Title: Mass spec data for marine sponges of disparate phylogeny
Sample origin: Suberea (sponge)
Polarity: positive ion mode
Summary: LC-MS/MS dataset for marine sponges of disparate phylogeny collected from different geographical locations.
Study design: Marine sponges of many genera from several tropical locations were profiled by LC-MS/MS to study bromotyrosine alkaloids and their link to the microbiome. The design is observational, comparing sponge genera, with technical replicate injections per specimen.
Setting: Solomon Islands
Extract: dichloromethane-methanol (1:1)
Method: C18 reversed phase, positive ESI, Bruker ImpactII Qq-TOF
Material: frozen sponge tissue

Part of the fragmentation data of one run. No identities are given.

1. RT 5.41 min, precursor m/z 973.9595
masses = [508.9917,507.9888,506.9937,505.9906,504.9958,503.9926,487.9795,296.8800,294.8818,292.8837,210.1011,194.1059,168.0972,167.0945,141.1148,124.0881,122.0725,110.0725,96.0568]
heights = [7,42,18,100,9,47,1,1,3,1,1,4,1,22,16,15,6,5,1]

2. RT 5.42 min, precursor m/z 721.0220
masses = [721.0278,719.0320,718.0430,702.0315,701.0413,424.1511,408.1559,398.1265,383.1488,382.1473,381.1441,380.1589,364.1364,363.1339,356.1690,355.1646,348.1339,338.1379,337.1541,325.1250,324.1228,320.1279,311.1147,167.0945,158.0828,124.0881,110.0719]
heights = [44,21,12,2,2,5,3,2,3,18,100,3,5,29,1,10,5,5,3,2,8,4,9,13,4,3,3]

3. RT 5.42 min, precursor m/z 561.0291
masses = [561.0328,559.0349,223.1207,180.1154,179.0950,168.0971,167.0942,141.1149,136.0880,125.0919,124.0882,122.0724,110.0722,96.0565]
heights = [17,7,2,1,2,8,100,6,2,1,18,2,3,3]

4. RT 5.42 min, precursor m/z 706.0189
masses = [706.0234,704.0269,703.0247,505.9903,410.1352,394.1400,369.1331,368.1320,367.1284,364.1313,363.1339,350.1210,349.1176,342.1515,341.1490,340.1416,324.1224,323.1376,321.1238,310.1069,306.1112,297.0985,294.8811,167.0944,124.0883,110.0724]
heights = [34,17,3,2,4,4,2,15,100,4,5,4,24,2,12,2,7,3,2,7,4,9,2,12,3,2]

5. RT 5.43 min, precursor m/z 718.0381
masses = [718.0438,716.0238,702.0318,505.9884,424.1513,408.1565,382.1475,381.1444,380.1602,364.1369,363.1336,356.1674,355.1660,348.1342,338.1383,337.1536,324.1227,320.1270,311.1147,310.1293,167.0947,158.0827,124.0875,122.0718,110.0726]
heights = [20,2,2,2,5,2,12,100,4,3,26,2,10,5,6,3,8,4,10,2,19,8,4,3,4]

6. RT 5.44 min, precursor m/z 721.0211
masses = [721.0272,719.0322,718.0428,702.0310,424.1516,408.1564,383.1498,382.1479,381.1449,380.1609,364.1370,363.1340,356.1678,355.1656,354.1573,348.1340,338.1388,337.1551,324.1232,320.1280,312.1176,311.1158,294.8822,167.0947,162.0683,158.0833,124.0881,110.0724]
heights = [36,16,7,2,5,2,3,17,100,3,5,27,2,7,2,4,5,2,6,3,2,8,1,10,2,5,2,2]

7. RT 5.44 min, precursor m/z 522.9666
masses = [522.9700,520.9723,519.9800,505.9716,503.9750,296.8809,294.8813,210.1002,208.0843,184.0924,183.0894,181.0743,167.0940,157.1104,155.0947,140.0837,139.0989,138.0675,137.0841,124.0882,122.0723,113.0722,110.0729,98.0607,97.0769,86.0355,80.0499,70.0661]
heights = [59,30,3,3,5,2,4,2,3,7,100,9,9,2,16,9,9,19,3,5,16,30,8,5,3,2,2,12]

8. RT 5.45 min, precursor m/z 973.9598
masses = [508.9910,507.9887,506.9934,505.9903,504.9955,503.9924,487.9796,424.0670,294.8814,292.8837,210.1006,194.1055,168.0977,167.0945,142.1178,141.1149,124.0882,122.0728,110.0723,97.0645]
heights = [6,41,19,100,9,47,1,1,2,1,1,4,2,23,1,18,15,7,5,1]

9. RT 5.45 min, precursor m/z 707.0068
masses = [707.0115,705.0140,704.0269,410.1361,394.1405,369.1339,368.1320,367.1287,366.1430,364.1318,363.1335,350.1216,349.1183,341.1496,324.1233,323.1393,311.1096,310.1064,306.1120,297.0989,294.8819,167.0949,124.0875,110.0724]
heights = [41,20,11,4,2,3,16,100,2,2,3,4,24,8,7,2,2,6,3,7,2,11,4,3]

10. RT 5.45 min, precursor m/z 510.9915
masses = [508.9914,508.2845,508.1567,507.9897,489.9783,426.0644,297.8833,296.8796,280.8846,211.1034,210.1006,194.1056,168.0972,167.0943,142.1178,141.1149,125.0910,124.0881,123.0782,122.0724,111.0759,110.0724,98.0678,97.0640,96.0566,83.0489,82.0662,80.0505]
heights = [52,1,2,100,3,1,2,17,3,1,5,6,7,51,2,17,12,98,2,10,3,31,1,16,31,1,4,2]

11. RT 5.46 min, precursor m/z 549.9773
masses = [549.9809,536.0026,535.0043,534.0035,519.9872,503.9752,502.9771,501.9768,317.8795,294.8828,292.8827,211.0845,197.1051,193.0736,183.0889,167.0945,149.0837,139.0995,138.0678,126.0675,124.0881,124.0519,122.0726,121.0523,110.0724,98.0613,96.0567,80.0502]
heights = [10,12,6,33,10,14,8,41,7,6,7,10,13,13,8,31,17,7,5,6,17,8,100,10,29,8,7,11]

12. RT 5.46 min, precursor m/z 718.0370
masses = [718.0431,702.0344,505.9903,424.1509,408.1567,382.1474,381.1444,380.1602,364.1372,363.1335,355.1657,354.1813,348.1345,338.1397,337.1544,324.1221,323.1380,320.1281,311.1154,310.1306,247.1217,167.0944,158.0829,134.0722,124.0889,122.0722,110.0724]
heights = [22,3,2,6,3,11,100,9,3,31,10,3,6,5,4,8,4,3,8,3,2,19,7,2,3,2,5]
